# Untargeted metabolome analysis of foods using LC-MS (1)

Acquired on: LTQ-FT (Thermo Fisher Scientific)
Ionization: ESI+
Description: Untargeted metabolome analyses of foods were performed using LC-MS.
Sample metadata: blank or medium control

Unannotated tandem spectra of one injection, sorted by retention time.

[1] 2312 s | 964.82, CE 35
strong (>30%): 918.73 946.69
medium (5-30%): 912.81 775.42

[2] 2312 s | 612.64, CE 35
strong (>30%): 359.96 605.86 576.98
medium (5-30%): 234.93 594.20 281.11

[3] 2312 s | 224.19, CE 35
strong (>30%): 182.83 207.01
medium (5-30%): 200.93 192.97 177.91 206.12
weak (<5%): 121.87 204.02 137.03

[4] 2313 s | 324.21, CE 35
strong (>30%): 268.14

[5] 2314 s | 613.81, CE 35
strong (>30%): 595.29 585.89 567.49 596.42 597.74
medium (5-30%): 554.85 421.00 573.95 415.31 517.34

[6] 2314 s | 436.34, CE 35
strong (>30%): 390.96
medium (5-30%): 391.57 417.91
weak (<5%): 279.17 433.10 427.72 395.37 428.61 414.05 373.15

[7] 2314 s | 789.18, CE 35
strong (>30%): 770.69 716.94 640.65 787.47
medium (5-30%): 438.90

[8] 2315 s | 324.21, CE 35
strong (>30%): 268.16

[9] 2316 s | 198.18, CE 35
strong (>30%): 82.98 180.05 125.07 96.87 156.31 106.92 93.03 128.14 157.01 68.98 81.37 134.98 95.06
medium (5-30%): 177.10 121.14 71.77 114.16 109.09 138.74 163.30 126.13 70.95 180.91 198.19 78.97 194.72 169.88
weak (<5%): 86.06 139.37 111.22

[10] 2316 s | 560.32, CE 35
strong (>30%): 542.03 351.23 514.19 518.76 191.10 542.96
medium (5-30%): 449.48 273.27 535.68 462.93 244.10 309.13 524.35

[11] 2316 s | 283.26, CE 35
strong (>30%): 265.17
medium (5-30%): 247.12 177.07 241.54 163.36 189.30 88.90 151.04 195.01 239.09 265.81 109.04 134.90 132.95 169.02 128.96
weak (<5%): 242.20 115.21 207.20 213.15 225.16 171.07 136.84 227.11 161.20 94.98 220.81

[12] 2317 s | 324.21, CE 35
strong (>30%): 268.23

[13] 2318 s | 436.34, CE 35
strong (>30%): 390.95
medium (5-30%): 422.98
weak (<5%): 157.83 373.26 296.11 419.22

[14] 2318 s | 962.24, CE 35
strong (>30%): 954.47 944.67 794.27 672.17 925.21
medium (5-30%): 438.68

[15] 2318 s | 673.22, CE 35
strong (>30%): 572.01 521.47

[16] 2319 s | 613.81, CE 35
strong (>30%): 309.20 596.02

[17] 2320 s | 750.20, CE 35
strong (>30%): 732.01 664.10

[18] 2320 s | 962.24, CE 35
strong (>30%): 944.43

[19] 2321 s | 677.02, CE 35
strong (>30%): 669.98 640.59
medium (5-30%): 630.92 659.72

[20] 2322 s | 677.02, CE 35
strong (>30%): 393.41 633.71 580.86

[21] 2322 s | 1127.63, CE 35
strong (>30%): 1091.55 457.34 305.23 1109.15 1052.55

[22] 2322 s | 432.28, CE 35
strong (>30%): 415.34
medium (5-30%): 414.63
weak (<5%): 413.52 395.68 357.91

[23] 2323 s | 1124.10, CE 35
strong (>30%): 876.08 992.50

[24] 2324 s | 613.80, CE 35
strong (>30%): 612.07 587.22 415.15 595.29 546.91 399.12 564.52
medium (5-30%): 568.03 599.53

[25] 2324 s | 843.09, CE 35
strong (>30%): 811.37 268.70
medium (5-30%): 356.21

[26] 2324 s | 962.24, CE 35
strong (>30%): 951.64 943.62

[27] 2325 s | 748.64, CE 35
strong (>30%): 730.28 709.49 748.56

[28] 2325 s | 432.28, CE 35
strong (>30%): 415.16
weak (<5%): 404.69

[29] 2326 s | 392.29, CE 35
strong (>30%): 149.05 168.11 279.83 346.95
medium (5-30%): 374.75 278.91 350.86 167.01 150.06 329.32 360.88 333.11 310.77 261.02 203.14
weak (<5%): 235.22 356.99 375.41 243.56

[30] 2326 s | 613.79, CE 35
strong (>30%): 595.28 309.41 604.47 443.23 596.02 567.19 470.53 392.25 455.21
medium (5-30%): 431.74 451.07 568.31 237.04

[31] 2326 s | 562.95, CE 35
strong (>30%): 241.16 339.26

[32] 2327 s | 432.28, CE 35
strong (>30%): 415.30
weak (<5%): 327.55 378.01

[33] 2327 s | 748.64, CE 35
strong (>30%): 724.71 718.14
medium (5-30%): 730.49 592.10 289.18 712.66 403.95

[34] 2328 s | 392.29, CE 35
strong (>30%): 149.00 166.97
medium (5-30%): 167.77 279.75 260.70 278.89 150.07 373.93 311.11 339.13 346.92 114.01 251.13 255.95 184.90 375.07
weak (<5%): 144.91 280.41 261.77 174.86 351.27

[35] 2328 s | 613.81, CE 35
strong (>30%): 595.78 593.61
medium (5-30%): 369.05 176.87

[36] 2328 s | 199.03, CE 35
strong (>30%): 157.91 181.05 110.92
medium (5-30%): 97.01 83.06 68.88 114.04 107.05 163.09 134.97 93.04 70.82 121.01 81.15 128.20 139.16 100.06 153.07 101.04 95.11 83.97 177.57 85.85 71.88 79.02 81.90
weak (<5%): 174.80 176.11 109.07 140.19 124.95 123.25 156.15 112.90 138.51

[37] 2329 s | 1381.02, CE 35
strong (>30%): 699.72

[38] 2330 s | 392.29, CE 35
strong (>30%): 149.02 280.02 166.89 150.05 278.82
medium (5-30%): 167.84 375.09 306.96 368.17 356.08 262.10 342.73 260.87 311.21 392.20 259.37 282.61 191.10
weak (<5%): 348.03 170.76 141.84 260.22 335.03 314.98

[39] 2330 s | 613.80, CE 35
strong (>30%): 604.84 559.39 596.65 591.35
medium (5-30%): 455.82 567.72 595.21 539.15 603.16 413.33 519.05 207.06 553.18

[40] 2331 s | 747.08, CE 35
strong (>30%): 735.89 733.37
medium (5-30%): 626.52 712.25
